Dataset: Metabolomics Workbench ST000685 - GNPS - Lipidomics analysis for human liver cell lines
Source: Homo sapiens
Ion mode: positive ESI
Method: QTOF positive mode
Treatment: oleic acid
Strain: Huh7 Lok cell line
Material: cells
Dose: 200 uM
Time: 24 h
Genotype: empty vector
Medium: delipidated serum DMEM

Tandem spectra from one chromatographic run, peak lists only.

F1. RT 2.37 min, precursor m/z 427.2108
59.0747 1%,
111.0418 1%,
307.2332 2%,
321.2115 1%,
324.3245 17%,
326.1908 1%,
339.2185 1%,
345.2103 11%,
367.1974 4%,
367.2864 3%,
427.2118 100%

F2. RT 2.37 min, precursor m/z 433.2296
351.2271 100%,
415.3804 4%,
433.2234 33%

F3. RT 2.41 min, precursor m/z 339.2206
320.8763 5%,
321.2100 100%,
339.2214 47%

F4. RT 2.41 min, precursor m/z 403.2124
244.8716 4%,
321.2094 100%,
339.2190 30%,
343.1983 29%,
362.2347 7%,
384.9454 7%,
403.2114 86%

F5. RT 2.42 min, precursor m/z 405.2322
322.2113 6%,
323.2148 8%,
345.2079 100%,
363.2173 13%

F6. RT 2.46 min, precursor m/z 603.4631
321.2095 100%,
339.2201 27%,
603.4625 74%

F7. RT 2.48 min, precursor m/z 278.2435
121.0285 5%,
149.0231 100%,
205.0849 23%,
278.2433 22%

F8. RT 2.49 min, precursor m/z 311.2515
282.2788 100%,
293.2976 4%,
311.2522 49%

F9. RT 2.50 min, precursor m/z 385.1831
80.9480 12%,
273.0278 6%,
325.2025 100%,
327.2267 46%,
343.2128 23%,
349.2767 4%,
367.3340 8%,
385.1867 66%

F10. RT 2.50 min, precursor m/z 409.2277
327.2277 100%,
392.3486 5%,
409.2300 51%

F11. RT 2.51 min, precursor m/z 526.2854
167.9791 5%,
406.1892 2%,
465.2327 52%,
483.2441 3%,
508.4077 3%,
526.2869 100%

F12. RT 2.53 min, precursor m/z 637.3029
337.0234 8%,
393.0863 9%,
469.1169 6%,
525.1803 26%,
581.2426 77%,
637.3049 100%

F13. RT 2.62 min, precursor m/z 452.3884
89.0612 13%,
133.0844 20%,
195.1229 5%,
239.1494 48%,
239.1698 4%,
435.3668 98%,
435.4022 6%,
452.3937 100%

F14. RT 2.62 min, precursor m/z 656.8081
525.1795 7%,
581.2416 34%,
582.2452 10%,
583.2506 12%,
584.2532 15%,
637.3043 100%,
638.3102 20%,
639.3124 21%,
640.3141 62%,
654.3322 12%,
656.8113 22%

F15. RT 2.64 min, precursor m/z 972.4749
581.2407 13%,
637.3045 100%,
638.3069 14%,
654.3311 27%,
972.4817 19%

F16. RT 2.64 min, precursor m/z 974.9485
581.2415 15%,
637.3036 100%,
638.3075 15%,
654.3297 17%,
659.2850 73%,
660.2886 12%,
974.9550 70%

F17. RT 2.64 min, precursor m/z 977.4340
659.2867 100%,
660.2907 15%,
977.4365 65%

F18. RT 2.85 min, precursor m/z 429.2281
269.1328 1%,
281.1677 2%,
295.1930 3%,
310.2802 3%,
313.2038 1%,
323.3249 1%,
347.2249 8%,
369.2208 1%,
369.3126 1%,
371.2247 2%,
380.3334 1%,
387.2250 2%,
399.1777 1%,
411.3487 1%,
411.4009 1%,
412.3447 1%,
415.9247 1%,
429.2273 100%

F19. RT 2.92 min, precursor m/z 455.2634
321.2095 100%,
335.2222 10%,
339.2189 27%,
353.2372 8%,
395.2464 29%,
414.2642 6%,
455.2665 74%

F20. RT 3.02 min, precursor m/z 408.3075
81.0188 14%,
94.0269 6%,
150.0883 4%,
164.1036 6%,
178.1190 8%,
192.1348 6%,
195.1216 4%,
206.1500 8%,
220.1665 6%,
221.1743 66%,
222.1824 5%,
236.1602 5%,
248.1604 6%,
250.1767 100%,
266.1711 33%,
362.3011 25%,
406.2925 22%,
408.3074 64%

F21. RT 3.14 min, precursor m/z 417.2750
173.0934 2%,
179.1787 1%,
187.1527 1%,
189.1661 1%,
285.2550 1%,
297.2928 1%,
301.1404 1%,
305.1300 2%,
335.1218 5%,
357.2628 11%,
357.3099 3%,
361.1926 6%,
375.2749 2%,
376.2277 2%,
381.2986 4%,
399.3242 6%,
400.3323 5%,
417.2734 100%

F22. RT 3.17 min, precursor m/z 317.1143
107.0497 4%,
149.0570 20%,
191.1025 2%,
214.9594 8%,
217.1157 6%,
239.1169 8%,
256.9623 35%,
264.2380 7%,
274.9760 2%,
276.2823 4%,
282.2480 2%,
317.1156 100%

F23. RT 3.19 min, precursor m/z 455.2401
143.0658 6%,
321.2110 3%,
341.2426 4%,
395.1938 9%,
395.2310 9%,
411.2803 7%,
413.2690 7%,
414.2684 61%,
437.2054 5%,
455.2429 100%

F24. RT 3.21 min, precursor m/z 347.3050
55.0560 4%,
57.0769 7%,
72.0895 6%,
98.9828 25%,
110.1033 7%,
174.1263 16%,
175.0160 7%,
176.9838 13%,
254.2546 11%,
255.2594 35%,
306.2757 7%,
329.2961 100%,
330.0096 15%

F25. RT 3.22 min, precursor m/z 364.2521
124.1236 4%,
253.2502 7%,
254.2553 10%,
255.2586 16%,
273.2687 6%,
323.2255 53%,
327.2885 6%,
328.2904 14%,
329.2951 100%,
341.2363 14%,
347.3047 66%,
364.2568 6%

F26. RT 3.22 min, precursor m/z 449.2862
104.9912 10%,
315.2244 7%,
367.2809 100%,
389.2639 24%,
407.2625 7%,
449.2822 29%

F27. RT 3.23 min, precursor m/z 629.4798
184.0735 1%,
285.1610 6%,
569.2214 6%,
611.4079 1%,
629.4780 100%

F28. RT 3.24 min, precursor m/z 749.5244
391.2122 7%,
405.2266 4%,
437.2524 6%,
465.2496 36%,
615.4628 22%,
629.4767 4%,
689.4969 100%,
749.5189 90%

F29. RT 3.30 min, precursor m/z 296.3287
97.1013 3%,
121.0276 3%,
149.0225 59%,
166.0089 5%,
184.0195 4%,
205.0858 7%,
279.1591 4%,
279.1807 4%,
296.3308 100%

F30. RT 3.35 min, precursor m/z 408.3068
81.0194 15%,
94.0270 5%,
150.0875 5%,
164.1034 7%,
178.1195 10%,
192.1353 6%,
206.1514 9%,
220.1673 10%,
221.1741 94%,
222.1832 5%,
236.1622 6%,
248.1618 7%,
249.1694 6%,
250.1772 100%,
266.1721 28%,
294.1663 5%,
362.3019 37%,
408.3076 50%
